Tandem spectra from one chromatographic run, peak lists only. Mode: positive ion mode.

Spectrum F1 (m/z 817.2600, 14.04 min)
1. 184.0538 15
2. 283.0262 81
3. 496.2900 100
4. 497.2898 33
5. 535.5355 24
6. 557.4184 27
7. 571.6354 13
8. 613.3026 13
9. 685.4832 18
10. 687.4409 41
11. 695.5710 33
12. 696.5998 26
13. 697.4597 33
14. 699.3785 19
15. 729.5165 14
16. 743.5098 17
17. 756.3577 14
18. 757.4960 36
19. 759.5052 22
20. 798.7417 26
21. 799.6477 100
22. 800.6937 19

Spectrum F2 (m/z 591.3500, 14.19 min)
1. 291.2805 8
2. 347.3585 7
3. 403.2720 14
4. 459.1610 7
5. 461.3178 27
6. 477.3727 7
7. 491.2512 9
8. 497.3427 7
9. 503.4978 8
10. 517.3947 10
11. 529.4597 10
12. 531.2511 35
13. 533.2465 33
14. 545.5300 12
15. 547.2499 12
16. 555.5938 8
17. 556.5054 8
18. 561.3241 8
19. 572.7599 18
20. 573.4387 100
21. 574.3845 68
22. 582.5905 10

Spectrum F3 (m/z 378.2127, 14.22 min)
1. 85.1208 21
2. 95.1239 16
3. 97.0564 48
4. 99.0545 65
5. 101.1002 35
6. 111.0862 34
7. 113.0999 38
8. 115.0839 65
9. 123.0715 33
10. 125.0783 20
11. 137.0869 23
12. 141.1569 16
13. 157.1123 49
14. 171.1071 16
15. 191.1292 16
16. 195.0692 19
17. 248.1445 66
18. 318.1935 32
19. 342.1965 15
20. 343.2267 22
21. 360.3885 100
22. 361.1888 83

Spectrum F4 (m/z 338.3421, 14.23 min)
1. 81.0792 2
2. 95.1197 2
3. 97.0787 3
4. 109.0987 2
5. 111.0725 3
6. 123.1199 2
7. 128.1511 2
8. 142.1802 2
9. 151.1401 2
10. 163.1804 3
11. 170.1468 4
12. 177.1889 2
13. 184.2090 4
14. 191.1771 2
15. 198.2558 4
16. 212.2001 5
17. 226.2242 5
18. 240.2750 6
19. 254.2719 6
20. 303.3354 50
21. 321.3461 100
22. 338.3453 58

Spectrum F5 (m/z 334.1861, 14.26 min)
1. 99.1389 23
2. 113.1143 34
3. 115.1334 18
4. 123.1323 18
5. 125.0347 8
6. 139.1509 9
7. 141.1849 10
8. 149.1137 16
9. 155.2049 12
10. 167.1708 26
11. 169.2190 17
12. 171.0516 13
13. 183.1201 9
14. 204.1716 15
15. 257.1328 9
16. 274.2696 15
17. 288.1806 8
18. 298.3125 8
19. 299.2652 18
20. 306.2727 14
21. 316.2849 66
22. 317.2410 100

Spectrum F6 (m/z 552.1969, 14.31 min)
1. 95.0855 100
2. 95.9707 52
3. 97.0643 95
4. 99.0444 87
5. 99.8948 47
6. 100.8754 51
7. 109.1007 73
8. 116.9996 48
9. 123.0800 79
10. 158.1256 48
11. 193.0844 73
12. 202.1299 50
13. 223.0932 62
14. 239.2380 73
15. 285.2267 54
16. 424.5114 49
17. 439.8393 53
18. 496.2658 52

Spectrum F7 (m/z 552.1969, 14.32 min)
1. 157.1689 9
2. 221.1580 11
3. 239.1169 11
4. 363.2866 5
5. 364.4090 5
6. 371.1898 100
7. 419.3372 8
8. 421.4375 8
9. 422.3531 9
10. 437.3162 5
11. 445.1207 48
12. 463.3568 9
13. 464.2462 6
14. 491.3295 12
15. 492.2943 18
16. 493.2135 10
17. 494.3104 10
18. 516.6727 8
19. 517.4562 10
20. 533.4883 33
21. 534.4554 51
22. 535.4144 30

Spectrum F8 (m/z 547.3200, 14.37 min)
1. 210.1955 12
2. 227.2103 9
3. 305.1143 7
4. 343.2271 6
5. 393.3369 7
6. 417.3796 23
7. 427.3414 8
8. 447.3576 8
9. 459.4137 13
10. 471.3573 9
11. 473.3294 12
12. 487.2926 27
13. 489.4098 27
14. 503.4326 10
15. 511.4601 13
16. 512.4272 14
17. 515.3456 7
18. 528.8502 55
19. 529.5360 100
20. 530.3959 62
21. 538.3369 14
22. 539.1462 7

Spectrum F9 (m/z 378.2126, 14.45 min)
1. 85.1057 15
2. 95.1162 11
3. 96.9913 30
4. 99.0687 56
5. 101.1341 32
6. 109.1071 11
7. 111.1480 24
8. 112.9944 43
9. 115.0879 51
10. 123.0381 25
11. 142.1159 18
12. 156.9989 41
13. 195.1203 12
14. 222.2769 12
15. 231.0414 11
16. 248.2261 29
17. 311.0933 15
18. 318.3245 20
19. 343.1944 15
20. 359.6766 22
21. 360.3233 100
22. 361.2881 71

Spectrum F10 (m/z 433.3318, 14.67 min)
1. 85.1090 51
2. 127.1398 78
3. 141.0901 90
4. 149.0098 8
5. 275.0757 100
6. 287.7118 5
7. 289.1086 89
8. 293.1727 29
9. 303.2796 6
10. 307.1926 22
11. 319.1563 4
12. 320.9025 7
13. 323.0032 5
14. 333.3299 3
15. 345.2887 4
16. 373.2885 5
17. 389.0127 4
18. 398.2407 6
19. 414.7657 4
20. 415.3948 34
21. 416.2573 43
22. 433.3275 79

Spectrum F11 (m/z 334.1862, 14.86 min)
1. 97.0790 25
2. 111.1353 16
3. 113.1300 20
4. 115.1000 24
5. 123.1130 10
6. 127.0825 10
7. 131.1670 9
8. 139.1352 7
9. 141.1671 10
10. 149.0401 21
11. 169.1747 35
12. 171.1051 32
13. 204.1193 8
14. 211.1244 7
15. 215.1226 11
16. 273.1749 7
17. 274.3304 14
18. 276.2248 7
19. 290.2356 6
20. 299.2593 18
21. 316.3901 100
22. 317.2598 88

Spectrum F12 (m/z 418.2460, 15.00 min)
1. 123.1495 7
2. 127.0911 44
3. 148.9603 27
4. 157.0564 7
5. 195.1911 8
6. 261.0796 7
7. 265.2339 7
8. 275.1019 71
9. 289.1366 10
10. 293.2614 15
11. 305.1905 6
12. 307.1962 6
13. 331.2782 9
14. 359.2384 18
15. 361.1935 13
16. 361.9799 6
17. 363.0921 18
18. 373.3222 8
19. 383.4356 13
20. 384.3360 6
21. 401.1824 100
22. 402.2047 37

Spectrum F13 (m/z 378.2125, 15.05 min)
1. 84.9430 9
2. 95.0391 15
3. 97.0583 32
4. 99.0935 55
5. 101.0904 25
6. 109.0926 13
7. 111.1093 36
8. 113.1386 28
9. 115.0784 40
10. 123.0588 36
11. 137.0774 12
12. 139.1817 9
13. 141.0639 26
14. 157.0669 35
15. 231.2336 12
16. 248.2733 37
17. 318.1008 23
18. 319.2974 13
19. 320.2396 18
20. 343.1162 30
21. 360.2192 100
22. 361.1510 88

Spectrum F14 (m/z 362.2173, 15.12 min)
1. 99.0836 20
2. 111.0673 6
3. 113.1123 13
4. 115.1411 12
5. 123.1470 6
6. 125.1057 4
7. 132.1408 4
8. 137.1488 5
9. 141.1202 7
10. 157.0896 14
11. 215.0093 6
12. 232.1934 6
13. 285.1793 4
14. 291.1978 4
15. 302.2228 10
16. 303.3387 5
17. 317.2216 4
18. 326.6696 6
19. 327.3070 6
20. 343.2673 4
21. 344.3318 31
22. 345.2009 100

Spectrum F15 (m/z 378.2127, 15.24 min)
1. 97.0902 38
2. 101.0495 18
3. 111.1471 29
4. 113.0190 40
5. 115.0984 30
6. 123.1600 22
7. 141.1573 25
8. 143.1350 12
9. 155.1017 9
10. 157.1069 15
11. 171.1446 12
12. 195.2173 10
13. 231.1157 11
14. 248.1425 28
15. 250.1908 13
16. 290.2199 10
17. 311.2821 9
18. 320.3844 12
19. 342.3410 13
20. 343.2630 11
21. 360.3228 66
22. 361.1646 100

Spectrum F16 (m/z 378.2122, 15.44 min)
1. 97.0725 51
2. 99.1072 58
3. 101.0854 30
4. 109.1405 19
5. 113.1340 51
6. 115.1397 39
7. 123.0825 24
8. 125.1412 12
9. 141.1712 23
10. 157.1151 71
11. 179.0664 17
12. 248.2196 44
13. 290.3437 10
14. 318.1911 17
15. 320.1462 14
16. 321.1763 10
17. 327.1692 12
18. 332.3881 16
19. 333.3639 10
20. 343.2393 17
21. 360.2491 82
22. 361.2941 100

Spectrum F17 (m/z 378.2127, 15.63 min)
1. 85.0434 9
2. 95.1299 9
3. 97.0499 24
4. 99.0669 61
5. 113.1439 34
6. 115.1047 31
7. 123.1429 15
8. 125.1539 8
9. 137.1550 8
10. 139.1177 19
11. 155.1564 9
12. 157.0869 36
13. 195.2334 8
14. 248.2122 31
15. 315.2260 7
16. 318.1858 17
17. 320.3022 8
18. 327.3399 13
19. 343.2291 14
20. 360.3016 100
21. 361.1729 73
22. 363.3549 10

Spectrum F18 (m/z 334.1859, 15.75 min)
1. 96.9979 28
2. 99.0704 15
3. 101.1046 37
4. 109.1377 20
5. 111.0312 17
6. 113.0983 20
7. 115.0472 31
8. 123.0443 17
9. 149.0522 18
10. 155.0693 13
11. 157.0717 22
12. 167.1046 8
13. 169.1616 32
14. 171.1222 29
15. 215.0793 31
16. 274.1165 20
17. 288.2885 9
18. 289.1777 8
19. 292.0760 9
20. 299.1509 20
21. 316.1969 57
22. 317.1489 100

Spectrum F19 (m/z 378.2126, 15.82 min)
1. 97.1291 51
2. 99.1133 75
3. 101.1139 30
4. 111.0685 36
5. 113.1032 64
6. 115.1204 49
7. 123.1560 26
8. 141.1318 42
9. 142.1097 13
10. 152.9799 14
11. 155.1309 15
12. 157.1639 23
13. 159.1179 17
14. 248.0984 53
15. 290.2402 16
16. 318.2550 17
17. 320.3351 18
18. 334.2977 17
19. 342.3644 16
20. 343.2828 12
21. 360.3873 80
22. 361.2605 100

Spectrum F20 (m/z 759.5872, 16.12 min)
1. 184.0208 22
2. 281.1089 19
3. 429.2709 15
4. 499.3445 13
5. 502.2714 19
6. 503.1171 28
7. 504.2375 31
8. 513.2021 15
9. 571.0500 17
10. 573.1260 14
11. 618.8289 28
12. 629.2857 38
13. 671.3825 17
14. 685.2943 16
15. 699.5433 33
16. 700.5438 77
17. 701.4673 23
18. 723.8665 14
19. 729.5205 20
20. 730.4473 22
21. 741.6125 100
22. 742.6505 40

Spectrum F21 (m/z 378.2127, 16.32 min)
1. 83.1088 9
2. 97.1265 33
3. 99.0490 62
4. 101.1299 24
5. 111.0429 19
6. 113.0476 43
7. 115.1176 39
8. 123.0738 35
9. 137.0650 13
10. 141.1118 35
11. 142.0724 11
12. 155.1852 14
13. 157.0781 35
14. 165.1902 9
15. 169.2010 9
16. 195.2098 11
17. 231.1606 11
18. 248.1696 21
19. 318.1760 23
20. 343.3437 17
21. 360.2935 100
22. 361.2336 58

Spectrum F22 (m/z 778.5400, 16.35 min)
1. 184.0600 100
2. 207.9606 3
3. 550.3156 2
4. 570.7546 3
5. 571.6304 2
6. 592.5457 1
7. 598.5621 2
8. 648.5327 2
9. 679.8005 1
10. 680.6661 1
11. 690.6909 3
12. 691.6348 2
13. 717.6694 2
14. 718.5914 6
15. 719.6205 4
16. 720.7315 1
17. 742.6329 1
18. 743.5085 2
19. 759.7578 3
20. 760.6705 5
21. 761.6479 3

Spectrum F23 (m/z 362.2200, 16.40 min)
1. 97.1226 14
2. 99.1131 16
3. 109.1359 5
4. 111.1399 5
5. 113.0675 12
6. 115.1255 8
7. 123.0940 10
8. 131.1087 4
9. 157.0612 9
10. 181.1212 7
11. 215.1886 5
12. 243.2067 6
13. 260.2294 4
14. 271.1556 5
15. 285.2163 5
16. 295.2395 5
17. 299.2705 4
18. 302.2208 7
19. 303.1603 4
20. 327.2429 9
21. 344.2080 32
22. 345.2127 100

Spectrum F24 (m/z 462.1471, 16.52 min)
1. 93.9437 5
2. 149.0453 27
3. 182.7825 6
4. 199.1694 6
5. 205.1985 9
6. 209.9974 7
7. 225.0423 8
8. 272.0848 6
9. 302.1465 7
10. 341.0196 37
11. 342.0189 100
12. 359.0294 21
13. 360.0298 80
14. 375.6882 7
15. 430.0904 35

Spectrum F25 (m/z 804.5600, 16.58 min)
1. 183.9852 100
2. 222.0327 2
3. 494.4188 1
4. 550.3320 2
5. 620.5033 3
6. 621.5819 1
7. 703.6363 2
8. 743.6053 3
9. 744.5302 19
10. 745.5319 7
11. 785.5773 2
12. 786.6317 3
13. 787.7457 2

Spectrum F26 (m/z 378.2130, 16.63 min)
1. 97.1316 35
2. 99.0941 58
3. 101.1384 34
4. 111.1369 16
5. 113.1063 46
6. 115.0379 41
7. 123.0697 29
8. 125.0058 12
9. 139.1053 15
10. 141.0612 40
11. 153.1368 16
12. 157.1617 39
13. 171.2154 13
14. 195.2433 15
15. 231.2056 13
16. 248.2043 41
17. 318.2715 40
18. 319.1914 14
19. 331.7973 11
20. 342.9881 36
21. 360.2555 96
22. 361.2413 100

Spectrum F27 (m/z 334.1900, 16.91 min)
1. 97.0785 14
2. 99.1387 25
3. 101.0873 29
4. 109.0736 22
5. 111.0569 18
6. 113.0610 17
7. 115.1062 17
8. 131.1622 8
9. 149.0374 15
10. 157.1875 12
11. 167.0907 14
12. 171.1996 25
13. 187.1721 11
14. 204.2367 7
15. 215.2454 35
16. 220.1707 9
17. 243.1499 8
18. 272.2173 9
19. 274.3231 11
20. 299.3001 19
21. 316.1706 48
22. 317.2624 100

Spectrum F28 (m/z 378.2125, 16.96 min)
1. 95.0572 10
2. 97.1209 48
3. 99.0580 49
4. 109.1294 15
5. 111.1435 22
6. 113.1311 27
7. 115.0874 40
8. 123.0497 23
9. 124.9507 9
10. 137.1191 10
11. 139.1570 10
12. 142.1895 10
13. 155.1391 12
14. 157.1803 48
15. 159.1030 9
16. 231.0846 8
17. 248.2151 25
18. 318.2090 30
19. 342.0398 9
20. 343.3273 17
21. 360.3069 98
22. 361.2028 100

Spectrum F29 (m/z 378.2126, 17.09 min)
1. 99.1235 53
2. 101.1146 22
3. 111.1317 22
4. 113.0521 35
5. 123.1095 22
6. 141.1699 26
7. 142.1678 8
8. 157.0748 33
9. 181.2236 9
10. 231.1711 18
11. 248.1208 23
12. 285.2419 8
13. 289.2678 10
14. 290.2657 11
15. 318.1761 26
16. 320.2032 16
17. 334.3715 6
18. 342.2834 9
19. 343.1531 11
20. 359.3758 16
21. 360.4384 100
22. 361.3000 75

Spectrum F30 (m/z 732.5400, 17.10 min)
1. 184.0383 100
2. 185.0357 26
3. 186.0332 12
4. 591.6082 11
5. 602.3802 2
6. 672.4991 3
7. 674.5401 1
8. 697.5203 2
9. 714.5729 5
10. 715.6401 11

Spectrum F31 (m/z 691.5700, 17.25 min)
1. 124.9999 2
2. 184.0735 100
3. 185.0771 27
4. 186.0778 12

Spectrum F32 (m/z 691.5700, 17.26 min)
1. 184.1039 100
2. 185.0605 28
3. 186.0630 10
4. 593.6286 1
5. 672.5633 5
6. 673.6064 12

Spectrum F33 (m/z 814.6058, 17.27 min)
1. 627.6392 3
2. 628.5844 3
3. 629.5547 18
4. 631.4681 9
5. 754.7074 4
6. 755.5074 100
7. 756.5605 64
8. 757.2488 2
9. 796.6152 1
10. 797.5692 1

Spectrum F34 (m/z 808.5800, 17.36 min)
1. 184.0732 100
2. 185.0287 17
3. 186.0192 2
4. 545.4171 1

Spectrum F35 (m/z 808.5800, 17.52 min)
1. 184.0831 100
2. 185.0637 18
3. 186.0481 2
4. 521.3936 1
5. 527.4888 1

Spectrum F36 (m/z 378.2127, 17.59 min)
1. 95.1159 12
2. 97.0664 53
3. 99.0770 67
4. 109.1087 13
5. 111.1439 37
6. 113.1234 44
7. 115.0479 58
8. 123.1253 34
9. 125.1048 19
10. 141.1865 22
11. 155.1451 11
12. 157.0978 66
13. 159.1238 11
14. 231.1812 13
15. 248.2535 65
16. 250.9259 11
17. 318.2200 28
18. 343.1843 22
19. 359.2633 25
20. 360.2646 100
21. 361.1834 89
22. 369.6731 23

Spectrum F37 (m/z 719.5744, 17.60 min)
1. 184.0966 100
2. 185.0419 1
3. 595.5360 12
4. 701.6219 18

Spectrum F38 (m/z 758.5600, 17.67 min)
1. 184.0523 100
2. 185.0423 21
3. 186.0609 5

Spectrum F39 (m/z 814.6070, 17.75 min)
1. 125.0894 6
2. 144.0570 6
3. 184.0737 100
4. 291.7058 6
5. 331.3935 6
6. 343.3103 8
7. 364.0814 6
8. 443.2578 9
9. 445.2712 6
10. 502.3305 48
11. 503.3352 14
12. 504.3395 10
13. 629.5446 28
14. 647.3503 7

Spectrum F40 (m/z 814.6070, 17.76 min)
1. 184.1580 2
2. 502.3475 6
3. 503.3681 3
4. 504.4796 1
5. 627.5492 5
6. 628.6916 5
7. 629.6100 32
8. 673.5444 21
9. 674.6904 3
10. 716.8580 1
11. 754.6186 1
12. 755.7527 4
13. 756.6325 100
14. 779.5926 2
15. 796.7643 1

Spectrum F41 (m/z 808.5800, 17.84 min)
1. 184.0488 100
2. 185.0084 19
3. 186.0988 3
4. 623.5964 2
5. 624.5897 4
6. 747.4757 11
7. 748.5341 45
8. 749.5207 16

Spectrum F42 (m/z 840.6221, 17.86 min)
1. 184.1711 4
2. 238.1571 4
3. 478.5210 3
4. 483.4921 3
5. 502.4309 12
6. 556.3986 8
7. 560.4278 7
8. 584.4069 3
9. 616.9927 4
10. 655.6598 23
11. 657.5356 7
12. 755.5696 5
13. 768.6339 5
14. 779.5300 4
15. 780.5132 8
16. 781.6608 37
17. 782.6558 100
18. 804.6176 5
19. 805.5833 4
20. 808.7255 9
21. 822.7207 16
22. 824.0648 10

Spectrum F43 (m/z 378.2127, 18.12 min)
1. 111.1418 20
2. 115.0631 42
3. 123.0291 17
4. 125.1378 7
5. 137.1299 25
6. 141.0147 27
7. 157.1025 50
8. 159.1787 11
9. 171.1935 8
10. 195.2341 8
11. 215.2140 7
12. 231.1313 9
13. 248.2367 24
14. 289.3517 8
15. 290.2080 7
16. 301.1263 7
17. 311.2771 9
18. 318.3496 20
19. 334.3030 8
20. 343.1541 21
21. 360.2692 84
22. 361.3090 100

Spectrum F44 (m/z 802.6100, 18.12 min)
1. 104.1074 2
2. 125.0003 2
3. 146.9820 11
4. 184.0737 100
5. 185.0772 11
6. 192.0036 6
7. 444.2190 12
8. 445.2209 2
9. 502.3264 2
10. 503.2919 6
11. 504.2952 2
12. 520.4972 2
13. 597.4862 4
14. 618.5217 13
15. 619.4664 31
16. 652.4457 2
17. 682.4449 5
18. 683.4458 4
19. 720.4566 9
20. 742.5320 5
21. 743.4441 11
22. 743.5517 6

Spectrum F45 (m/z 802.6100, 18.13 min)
1. 184.1053 17
2. 502.4509 2
3. 503.2346 2
4. 603.7243 2
5. 617.6416 5
6. 619.4548 12
7. 620.5141 2
8. 661.8441 2
9. 662.6180 2
10. 714.6111 3
11. 720.6031 8
12. 731.6849 6
13. 742.0151 4
14. 742.6802 22
15. 743.6068 100
16. 744.7043 42
17. 759.5932 5
18. 766.7258 3
19. 767.7331 3
20. 783.7142 5
21. 784.7233 11
22. 785.6464 5

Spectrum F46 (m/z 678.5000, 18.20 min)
1. 95.0853 4
2. 96.0886 2
3. 97.1009 2
4. 109.1013 4
5. 121.1012 2
6. 123.1177 3
7. 133.0855 2
8. 135.1164 2
9. 154.8555 2
10. 184.0736 24
11. 191.1811 2
12. 209.1896 4
13. 210.1927 4
14. 252.2335 2
15. 253.2385 2
16. 253.2531 2
17. 254.2582 2
18. 328.2940 2
19. 535.4703 12
20. 536.4766 16
21. 537.4788 100
22. 678.4937 2

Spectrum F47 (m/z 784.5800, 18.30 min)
1. 184.0266 100
2. 185.0289 17
3. 186.1700 2

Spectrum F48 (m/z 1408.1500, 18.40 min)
1. 367.1668 2
2. 685.6490 2
3. 686.6694 2
4. 703.6887 96
5. 704.6575 100
6. 705.6268 17
7. 717.6592 4
8. 718.6809 5
9. 807.8087 1
10. 886.7242 69
11. 887.7285 89
12. 888.7018 18

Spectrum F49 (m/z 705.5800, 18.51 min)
1. 104.1070 1
2. 124.9999 4
3. 184.0736 100
4. 185.0772 26
5. 186.0779 11

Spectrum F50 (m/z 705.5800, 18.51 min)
1. 184.0702 100
2. 185.0378 27
3. 186.0232 9
4. 686.5687 6
5. 687.6064 12

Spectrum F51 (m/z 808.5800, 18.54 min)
1. 184.0559 100
2. 185.0438 15
3. 186.1080 2

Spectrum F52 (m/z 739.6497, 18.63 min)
1. 184.0774 100
2. 185.0343 22
3. 186.0461 7
4. 599.5974 6
5. 681.5022 3
6. 710.8336 16
7. 711.7592 1
8. 721.8500 2
9. 722.6899 13
10. 723.5682 3

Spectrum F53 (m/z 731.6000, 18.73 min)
1. 184.0855 100
2. 185.0788 34
3. 186.0374 12
4. 682.5579 1
5. 713.6446 16

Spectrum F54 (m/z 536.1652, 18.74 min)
1. 147.0661 13
2. 149.0453 50
3. 167.0557 6
4. 207.0330 1
5. 221.0851 14
6. 223.0642 10
7. 225.0436 4
8. 239.0955 4
9. 281.0517 100
10. 297.0835 1
11. 299.0625 72
12. 326.9666 12
13. 341.0189 15
14. 344.9774 18
15. 355.0710 3
16. 359.0294 12
17. 399.0068 1
18. 415.0378 51
19. 503.1093 3

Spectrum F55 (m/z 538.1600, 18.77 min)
1. 147.0659 21
2. 149.0450 86
3. 150.0438 10
4. 151.0416 24
5. 167.0555 9
6. 221.0847 18
7. 223.0665 11
8. 281.0514 87
9. 282.0518 41
10. 283.0487 100
11. 299.0622 65
12. 300.0625 31
13. 301.0594 71
14. 328.9633 17
15. 341.0189 9
16. 343.0158 20
17. 344.9763 12
18. 346.9739 30
19. 361.0268 15
20. 415.0364 9
21. 416.0377 15
22. 417.0356 81

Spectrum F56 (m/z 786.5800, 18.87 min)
1. 124.9999 3
2. 164.0083 2
3. 184.0735 100
4. 185.0771 40
5. 186.0778 38
6. 187.0812 9
7. 188.0823 1
8. 623.5030 1
9. 645.4849 7
10. 743.4636 2
11. 786.5861 3

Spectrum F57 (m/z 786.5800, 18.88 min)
1. 184.0391 100
2. 185.0381 39
3. 186.0635 33
4. 187.1052 6
5. 645.5138 21
6. 663.5657 3
7. 743.4943 30

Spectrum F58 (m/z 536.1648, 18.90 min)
1. 147.0658 14
2. 149.0450 51
3. 167.0556 7
4. 221.0848 14
5. 223.0638 11
6. 225.0429 3
7. 239.0948 4
8. 281.0513 100
9. 297.0825 2
10. 299.0621 73
11. 326.9663 11
12. 341.0182 14
13. 344.9770 17
14. 355.0714 3
15. 359.0288 12
16. 415.0371 51
17. 503.1076 3

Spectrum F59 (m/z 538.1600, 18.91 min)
1. 147.0658 19
2. 149.0450 85
3. 150.0435 11
4. 151.0417 21
5. 167.0555 8
6. 221.0839 16
7. 223.0660 14
8. 281.0510 100
9. 282.0515 44
10. 283.0486 95
11. 299.0618 67
12. 300.0630 29
13. 301.0589 90
14. 328.9631 18
15. 343.0164 21
16. 344.9782 9
17. 345.9765 10
18. 346.9750 23
19. 359.0256 8
20. 361.0265 17
21. 415.0376 8
22. 417.0350 76

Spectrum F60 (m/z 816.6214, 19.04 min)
1. 184.0192 5
2. 341.3342 2
3. 478.4337 1
4. 631.6068 11
5. 675.0309 3
6. 675.6530 14
7. 688.8762 2
8. 757.5521 4
9. 758.5926 100
10. 759.2649 2
11. 799.5549 1

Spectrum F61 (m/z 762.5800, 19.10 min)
1. 124.9998 4
2. 127.0042 2
3. 184.0736 100
4. 185.0772 43
5. 186.0779 44
6. 187.0813 11
7. 188.0818 1

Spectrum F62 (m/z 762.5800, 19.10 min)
1. 184.0592 100
2. 185.0764 53
3. 186.0500 54
4. 187.0996 13
5. 188.1250 2

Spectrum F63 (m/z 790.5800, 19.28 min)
1. 184.0515 100
2. 478.3682 4
3. 480.3400 2
4. 502.3141 6
5. 503.3458 1
6. 504.4338 3
7. 550.3436 13
8. 605.5889 13
9. 649.5766 19
10. 650.7041 3
11. 662.6172 10
12. 731.5447 1

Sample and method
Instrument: LTQ Velos ETD
Study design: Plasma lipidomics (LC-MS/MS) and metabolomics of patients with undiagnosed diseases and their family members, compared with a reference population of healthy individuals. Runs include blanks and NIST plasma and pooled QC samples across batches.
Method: LC-MS/MS lipidomics, positive mode
Run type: pooled QC
Study: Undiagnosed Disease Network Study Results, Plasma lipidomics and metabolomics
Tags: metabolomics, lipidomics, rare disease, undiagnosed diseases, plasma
